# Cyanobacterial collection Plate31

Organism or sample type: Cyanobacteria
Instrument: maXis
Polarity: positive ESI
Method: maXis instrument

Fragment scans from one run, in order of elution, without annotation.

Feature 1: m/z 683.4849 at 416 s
|mass|Relative intensity|
|-----|-----|
|312.247|6|
|319.243|5|
|332.224|6|
|334.237|12|
|336.251|100|
|337.255|28|
|339.265|5|
|340.275|5|
|341.271|8|
|364.281|13|
|365.289|8|
|366.265|14|
|367.268|11|
|370.212|29|
|371.212|8|
|372.208|9|
|390.300|6|
|396.110|7|

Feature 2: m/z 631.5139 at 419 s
|mass|Relative intensity|
|-----|-----|
|123.047|4|
|134.854|4|
|146.150|4|
|202.143|4|
|213.767|4|
|224.121|4|
|225.085|4|
|252.215|4|
|296.315|6|
|318.306|65|
|319.310|17|
|321.305|4|
|322.818|4|
|334.283|100|
|335.287|29|
|336.319|67|
|337.322|21|
|480.467|5|

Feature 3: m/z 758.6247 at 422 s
|mass|Relative intensity|
|-----|-----|
|238.243|4|
|247.253|4|
|315.356|24|
|315.859|9|
|316.365|5|
|324.368|5|
|463.042|100|
|463.544|61|
|464.045|17|
|464.545|6|
|465.044|3|
|610.725|68|
|611.229|46|
|611.729|25|
|612.233|5|
|612.735|5|
|629.707|16|
|630.712|9|

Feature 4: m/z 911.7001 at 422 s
|mass|Relative intensity|
|-----|-----|
|318.367|100|
|319.370|15|
|321.306|8|
|613.736|26|
|614.739|10|
|616.678|4|

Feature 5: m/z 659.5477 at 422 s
|mass|Relative intensity|
|-----|-----|
|318.366|66|
|319.368|14|
|320.377|7|
|362.419|3|
|364.425|100|
|365.430|26|
|366.406|8|

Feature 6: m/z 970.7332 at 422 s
|mass|Relative intensity|
|-----|-----|
|318.367|44|
|334.331|7|
|335.336|4|
|352.355|16|
|353.356|4|
|380.363|100|
|381.364|12|
|382.370|5|
|384.356|6|
|398.382|12|
|399.388|8|
|613.737|13|
|614.732|7|
|675.729|71|
|676.729|35|
|677.736|9|
|678.680|7|
|679.713|6|

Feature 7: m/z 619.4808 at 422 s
|mass|Relative intensity|
|-----|-----|
|318.367|46|
|319.371|100|
|320.373|66|
|321.374|32|
|322.376|4|
|471.031|7|
|471.534|4|
|472.035|8|
|472.530|5|
|615.737|9|
|616.747|17|

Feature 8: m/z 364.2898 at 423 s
|mass|Relative intensity|
|-----|-----|
|45.030|44|
|120.138|42|
|122.125|49|
|160.836|55|
|174.024|48|
|182.158|42|
|199.227|52|
|219.203|45|
|221.223|55|
|235.229|66|
|249.728|54|
|257.294|47|
|266.260|42|
|274.270|60|
|315.356|68|
|321.372|48|
|325.231|55|
|334.369|100|

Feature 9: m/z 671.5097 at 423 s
|mass|Relative intensity|
|-----|-----|
|290.363|3|
|318.368|38|
|319.371|10|
|334.341|3|
|375.398|3|
|376.394|100|
|377.401|35|
|378.407|6|
|378.449|11|
|379.408|4|

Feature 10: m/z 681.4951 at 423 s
|mass|Relative intensity|
|-----|-----|
|318.367|100|
|319.370|26|
|336.387|4|
|386.408|4|
|387.392|4|
|389.384|7|
|390.387|3|
|613.737|15|
|614.744|6|
|615.749|5|

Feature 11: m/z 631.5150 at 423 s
|mass|Relative intensity|
|-----|-----|
|318.366|33|
|319.370|11|
|334.347|46|
|335.347|19|
|336.384|100|
|337.389|24|

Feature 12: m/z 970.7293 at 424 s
|mass|Relative intensity|
|-----|-----|
|307.239|8|
|318.366|35|
|319.377|9|
|334.338|18|
|352.353|22|
|353.362|7|
|380.361|93|
|381.365|11|
|382.356|9|
|383.307|8|
|398.382|33|
|399.390|7|
|416.397|10|
|613.734|6|
|675.731|100|
|676.732|59|
|677.738|16|
|679.678|14|

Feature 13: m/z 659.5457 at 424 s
|mass|Relative intensity|
|-----|-----|
|318.303|42|
|319.306|15|
|364.355|100|
|365.358|33|
|366.338|10|

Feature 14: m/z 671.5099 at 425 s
|mass|Relative intensity|
|-----|-----|
|296.320|8|
|297.320|4|
|318.306|17|
|319.309|11|
|334.281|4|
|335.308|3|
|352.284|5|
|373.295|3|
|375.326|22|
|376.321|100|
|377.325|22|
|378.326|8|
|378.375|12|
|379.380|5|

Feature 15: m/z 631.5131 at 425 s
|mass|Relative intensity|
|-----|-----|
|221.192|3|
|318.303|48|
|319.307|11|
|320.311|4|
|334.281|29|
|335.283|7|
|336.318|100|
|337.320|27|
|338.327|4|

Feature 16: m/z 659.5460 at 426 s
|mass|Relative intensity|
|-----|-----|
|318.241|43|
|319.242|6|
|334.235|5|
|364.282|100|
|365.287|26|
|366.262|7|

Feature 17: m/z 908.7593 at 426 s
|mass|Relative intensity|
|-----|-----|
|318.241|100|
|319.243|17|
|613.491|31|
|614.493|12|
|615.497|3|

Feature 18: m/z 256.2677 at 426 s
|mass|Relative intensity|
|-----|-----|
|53.999|23|
|102.052|26|
|102.094|27|
|111.136|20|
|128.102|26|
|145.095|22|
|180.031|23|
|185.127|25|
|200.200|100|
|201.209|19|
|217.185|25|
|227.055|23|
|227.109|26|
|236.218|26|
|240.195|22|
|241.261|27|
|254.241|47|

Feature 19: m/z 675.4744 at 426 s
|mass|Relative intensity|
|-----|-----|
|142.090|15|
|296.257|23|
|297.259|20|
|301.217|14|
|318.241|58|
|334.204|23|
|336.252|58|
|338.254|15|
|364.277|61|
|365.283|13|
|376.247|39|
|377.247|26|
|378.190|14|
|378.295|100|
|379.249|19|
|379.300|31|
|380.208|20|
|672.468|12|

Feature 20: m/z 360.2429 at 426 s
|mass|Relative intensity|
|-----|-----|
|318.241|100|
|319.244|28|
|336.251|5|

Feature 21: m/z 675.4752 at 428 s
|mass|Relative intensity|
|-----|-----|
|182.083|10|
|298.269|13|
|318.243|60|
|319.243|17|
|334.207|12|
|336.251|57|
|337.253|24|
|364.282|46|
|365.293|16|
|375.243|15|
|376.245|34|
|377.248|14|
|378.298|100|
|379.303|14|
|505.327|9|
|672.427|13|
|672.470|12|
|675.470|20|

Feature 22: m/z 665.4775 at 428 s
|mass|Relative intensity|
|-----|-----|
|296.256|7|
|309.180|7|
|318.241|100|
|319.244|19|
|320.253|7|
|334.238|12|
|335.242|6|
|350.234|6|
|364.282|7|
|365.283|16|
|366.264|9|
|367.273|8|
|370.212|50|
|371.215|16|
|372.213|29|
|373.219|13|
|374.250|6|
|663.472|13|

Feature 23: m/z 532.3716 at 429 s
|mass|Relative intensity|
|-----|-----|
|135.113|10|
|150.081|11|
|163.141|12|
|231.172|10|
|231.740|11|
|235.198|10|
|239.165|25|
|240.119|10|
|264.204|11|
|274.248|10|
|296.264|22|
|297.265|10|
|315.169|10|
|318.239|100|
|319.247|19|
|336.250|15|
|529.399|10|
|530.424|14|

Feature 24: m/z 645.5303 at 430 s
|mass|Relative intensity|
|-----|-----|
|296.258|4|
|318.241|50|
|319.243|8|
|336.252|10|
|348.285|4|
|350.267|100|
|351.271|28|
|352.228|4|
|352.275|3|

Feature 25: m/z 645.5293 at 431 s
|mass|Relative intensity|
|-----|-----|
|296.255|5|
|318.240|32|
|319.244|5|
|320.253|5|
|350.266|100|
|351.269|24|
|352.266|4|

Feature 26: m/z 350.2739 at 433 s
|mass|Relative intensity|
|-----|-----|
|123.115|37|
|135.064|30|
|173.038|32|
|178.181|35|
|187.047|38|
|195.068|34|
|216.054|38|
|220.148|32|
|237.185|32|
|254.292|38|
|277.109|39|
|300.816|32|
|309.140|55|
|318.245|100|
|319.247|43|
|324.241|37|
|340.216|39|
|348.298|58|

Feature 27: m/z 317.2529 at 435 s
|mass|Relative intensity|
|-----|-----|
|60.078|47|
|109.009|43|
|128.951|48|
|183.952|75|
|185.087|45|
|187.151|64|
|228.005|47|
|245.151|69|
|246.108|59|
|254.810|47|
|266.171|43|
|267.927|43|
|279.157|44|
|289.239|49|
|295.121|51|
|306.250|43|
|314.903|45|
|317.255|100|

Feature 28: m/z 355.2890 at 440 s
|mass|Relative intensity|
|-----|-----|
|135.115|48|
|142.085|49|
|143.014|50|
|165.053|45|
|170.110|46|
|197.033|46|
|200.208|49|
|206.969|46|
|281.167|67|
|285.176|58|
|286.136|55|
|297.264|54|
|315.234|64|
|318.234|100|
|327.182|54|
|336.250|55|
|347.846|47|
|353.257|57|

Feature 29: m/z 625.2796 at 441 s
|mass|Relative intensity|
|-----|-----|
|137.103|9|
|199.108|8|
|296.259|20|
|297.263|8|
|318.241|100|
|319.245|18|
|320.254|16|
|329.249|9|
|332.221|21|
|333.229|10|
|334.233|56|
|335.205|8|
|458.521|8|
|475.271|7|
|565.244|8|
|566.251|8|
|623.495|7|
|625.273|15|

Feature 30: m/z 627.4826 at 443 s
|mass|Relative intensity|
|-----|-----|
|296.258|4|
|318.241|100|
|319.241|26|
|320.253|18|
|321.262|5|
|332.219|56|
|333.222|7|
|334.233|15|
|336.250|51|
|625.261|5|

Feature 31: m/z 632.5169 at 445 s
|mass|Relative intensity|
|-----|-----|
|318.238|44|
|319.243|15|
|320.255|34|
|321.260|8|
|332.220|32|
|333.222|13|
|334.227|5|
|336.250|100|
|337.253|17|
|338.251|4|

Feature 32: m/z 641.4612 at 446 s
|mass|Relative intensity|
|-----|-----|
|260.076|7|
|296.259|16|
|297.259|13|
|311.261|5|
|318.239|36|
|319.243|10|
|332.219|100|
|333.221|28|
|336.250|65|
|337.250|5|
|345.241|8|
|346.223|6|
|348.194|5|
|348.246|5|
|349.239|6|
|350.264|17|
|351.275|7|
|592.404|5|

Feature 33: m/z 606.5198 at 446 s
|mass|Relative intensity|
|-----|-----|
|142.084|5|
|285.167|5|
|296.258|54|
|297.260|4|
|298.277|6|
|308.220|4|
|310.243|5|
|310.283|5|
|311.255|100|
|312.256|42|
|313.259|9|
|318.239|85|
|319.244|8|
|320.252|13|
|332.221|5|
|336.250|6|
|604.378|8|
|604.418|4|

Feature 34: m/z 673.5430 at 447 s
|mass|Relative intensity|
|-----|-----|
|261.180|10|
|296.260|9|
|318.239|100|
|319.239|21|
|319.283|8|
|320.246|8|
|336.252|12|
|347.192|8|
|348.205|7|
|364.281|20|
|374.299|9|
|375.305|9|
|376.243|15|
|377.283|8|
|378.294|49|
|379.259|9|
|379.300|23|
|380.266|8|

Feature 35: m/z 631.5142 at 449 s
|mass|Relative intensity|
|-----|-----|
|318.241|50|
|319.244|12|
|320.257|5|
|332.219|4|
|333.221|3|
|336.251|100|
|337.255|22|

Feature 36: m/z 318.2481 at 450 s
|mass|Relative intensity|
|-----|-----|
|121.098|100|

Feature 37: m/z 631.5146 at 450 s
|mass|Relative intensity|
|-----|-----|
|318.242|58|
|319.244|13|
|320.253|8|
|332.257|19|
|333.259|10|
|336.252|100|
|337.256|22|

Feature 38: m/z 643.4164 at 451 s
|mass|Relative intensity|
|-----|-----|
|296.264|4|
|318.243|9|
|320.250|4|
|332.258|57|
|333.259|16|
|336.252|43|
|337.256|6|
|341.179|100|
|342.183|18|
|343.184|5|
|346.274|6|
|347.196|12|
|350.267|14|
|351.273|5|
|359.186|3|

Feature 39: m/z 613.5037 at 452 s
|mass|Relative intensity|
|-----|-----|
|296.258|4|
|318.241|100|
|319.243|26|
|320.255|19|
|332.255|9|
|333.150|6|

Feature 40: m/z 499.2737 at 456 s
|mass|Relative intensity|
|-----|-----|
|164.067|50|
|177.093|48|
|249.145|57|
|273.193|82|
|273.295|58|
|276.119|47|
|288.114|55|
|310.285|48|
|318.240|75|
|338.164|73|
|348.295|47|
|371.262|52|
|387.143|65|
|437.748|49|
|442.223|51|
|478.338|57|
|496.314|89|
|497.357|100|

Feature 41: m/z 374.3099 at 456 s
|mass|Relative intensity|
|-----|-----|
|332.255|100|
|333.258|25|
|334.261|4|

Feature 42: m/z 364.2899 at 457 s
|mass|Relative intensity|
|-----|-----|
|139.039|25|
|147.117|33|
|178.194|26|
|251.057|29|
|285.137|26|
|291.190|48|
|297.120|26|
|303.146|29|
|305.247|28|
|306.253|31|
|317.178|61|
|319.158|25|
|325.211|93|
|327.230|56|
|334.232|38|
|336.203|33|
|361.233|38|
|362.241|100|

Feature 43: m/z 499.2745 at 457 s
|mass|Relative intensity|
|-----|-----|
|123.123|28|
|154.115|25|
|184.130|26|
|205.121|43|
|229.232|25|
|273.183|100|
|273.697|45|
|282.707|29|
|318.236|32|
|338.162|58|
|370.150|67|
|371.152|27|
|442.525|25|
|478.337|27|
|480.337|29|
|483.261|26|
|492.736|26|
|497.355|30|

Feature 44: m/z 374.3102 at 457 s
|mass|Relative intensity|
|-----|-----|
|54.047|4|
|133.099|4|
|276.245|3|
|302.974|3|
|310.250|3|
|318.249|4|
|319.254|3|
|332.256|100|
|333.154|5|
|333.262|32|
|333.304|3|
|333.673|4|
|334.263|7|
|352.725|4|
|353.656|3|
|363.701|3|
|372.099|3|
|372.257|4|

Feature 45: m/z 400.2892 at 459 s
|mass|Relative intensity|
|-----|-----|
|117.067|40|
|139.166|49|
|143.093|56|
|154.009|40|
|159.114|44|
|175.990|40|
|183.207|40|
|240.152|89|
|257.239|44|
|268.229|50|
|269.188|40|
|271.154|39|
|301.220|41|
|313.254|43|
|320.257|100|
|358.183|83|
|364.152|42|
|398.301|62|

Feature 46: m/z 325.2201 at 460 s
|mass|Relative intensity|
|-----|-----|
|107.046|10|
|140.816|10|
|142.086|11|
|145.104|14|
|150.041|10|
|167.063|10|
|173.114|19|
|174.128|11|
|193.199|11|
|196.184|11|
|223.084|10|
|271.155|12|
|283.144|11|
|305.251|10|
|313.871|12|
|317.219|10|
|322.273|12|
|323.196|100|

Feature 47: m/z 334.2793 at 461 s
|mass|Relative intensity|
|-----|-----|
|332.256|100|

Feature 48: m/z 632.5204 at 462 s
|mass|Relative intensity|
|-----|-----|
|318.242|91|
|319.244|19|
|320.254|39|
|321.259|4|
|323.195|6|
|332.256|42|
|333.257|14|
|334.270|78|
|335.276|16|
|336.252|100|
|337.255|19|
|357.150|3|

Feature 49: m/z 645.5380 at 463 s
|mass|Relative intensity|
|-----|-----|
|332.256|56|
|333.260|19|
|334.272|35|
|335.276|11|
|336.251|100|
|337.254|14|
|347.197|3|

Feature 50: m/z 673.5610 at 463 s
|mass|Relative intensity|
|-----|-----|
|297.264|3|
|306.152|4|
|332.255|41|
|333.259|9|
|334.273|7|
|335.276|4|
|336.251|29|
|361.236|4|
|362.236|3|
|363.237|3|
|364.283|100|
|365.281|17|
|366.283|5|
|373.236|3|
|378.298|7|
|671.471|4|

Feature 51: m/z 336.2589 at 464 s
|mass|Relative intensity|
|-----|-----|
|199.024|3|
|318.243|5|
|334.156|4|
|334.272|100|

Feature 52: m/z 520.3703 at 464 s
|mass|Relative intensity|
|-----|-----|
|207.096|35|
|214.139|16|
|239.158|19|
|263.162|36|
|264.160|21|
|304.188|87|
|305.188|17|
|306.187|21|
|318.239|37|
|319.244|16|
|335.161|17|
|336.253|33|
|369.183|16|
|419.312|18|
|517.306|18|
|518.348|100|
|518.424|16|
|518.741|16|

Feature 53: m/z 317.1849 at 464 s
|mass|Relative intensity|
|-----|-----|
|86.008|60|
|112.990|58|
|115.888|62|
|121.102|68|
|139.107|59|
|156.140|59|
|159.078|89|
|168.099|68|
|189.045|61|
|205.106|60|
|217.179|61|
|239.154|100|
|240.162|59|
|270.068|61|
|270.185|60|
|295.137|60|
|295.722|61|
|315.171|60|

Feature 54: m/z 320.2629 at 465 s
|mass|Relative intensity|
|-----|-----|
|123.116|5|
|187.025|3|
|279.235|6|
|317.178|8|
|318.177|4|
|318.240|100|

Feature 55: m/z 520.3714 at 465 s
|mass|Relative intensity|
|-----|-----|
|113.073|13|
|197.122|14|
|201.779|13|
|221.144|13|
|239.158|20|
|263.164|100|
|296.267|14|
|304.186|28|
|305.200|19|
|318.238|56|
|322.204|19|
|333.240|13|
|336.246|31|
|341.303|14|
|437.723|14|
|469.116|14|
|517.304|14|
|518.347|95|

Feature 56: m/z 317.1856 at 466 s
|mass|Relative intensity|
|-----|-----|
|70.999|23|
|93.071|23|
|131.056|28|
|133.098|26|
|148.046|26|
|149.132|36|
|153.042|32|
|177.140|26|
|205.163|24|
|223.159|25|
|235.090|24|
|239.161|48|
|242.050|23|
|268.784|28|
|287.002|26|
|291.334|26|
|296.078|24|
|317.183|100|

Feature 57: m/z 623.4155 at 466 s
|mass|Relative intensity|
|-----|-----|
|310.273|63|
|311.276|30|
|312.177|9|
|317.186|10|
|318.238|61|
|319.244|17|
|320.250|14|
|321.257|8|
|323.196|26|
|332.255|58|
|333.254|13|
|336.251|11|
|337.264|8|
|341.176|13|
|342.184|15|
|347.195|100|
|348.201|39|
|449.354|7|

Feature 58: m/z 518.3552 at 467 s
|mass|Relative intensity|
|-----|-----|
|101.903|8|
|207.098|10|
|263.160|30|
|264.165|9|
|286.180|7|
|304.188|16|
|318.238|21|
|319.251|11|
|322.240|8|
|334.236|17|
|336.247|10|
|380.282|8|
|417.240|8|
|427.239|9|
|502.344|8|
|516.334|9|
|516.388|17|
|518.348|100|

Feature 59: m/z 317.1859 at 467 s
|mass|Relative intensity|
|-----|-----|
|110.102|8|
|136.998|10|
|147.118|8|
|169.055|10|
|191.174|15|
|193.058|10|
|199.046|10|
|224.206|9|
|226.156|11|
|239.161|29|
|259.155|8|
|262.139|8|
|279.235|12|
|297.683|8|
|315.159|11|
|315.237|8|
|315.297|10|
|317.183|100|

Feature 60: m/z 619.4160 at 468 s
|mass|Relative intensity|
|-----|-----|
|156.100|9|
|215.767|6|
|223.170|7|
|263.161|7|
|301.205|8|
|305.173|6|
|310.273|100|
|311.271|18|
|312.183|12|
|312.284|7|
|318.240|20|
|320.252|17|
|321.258|7|
|323.196|28|
|332.258|8|
|336.250|26|
|341.179|50|
|342.184|7|
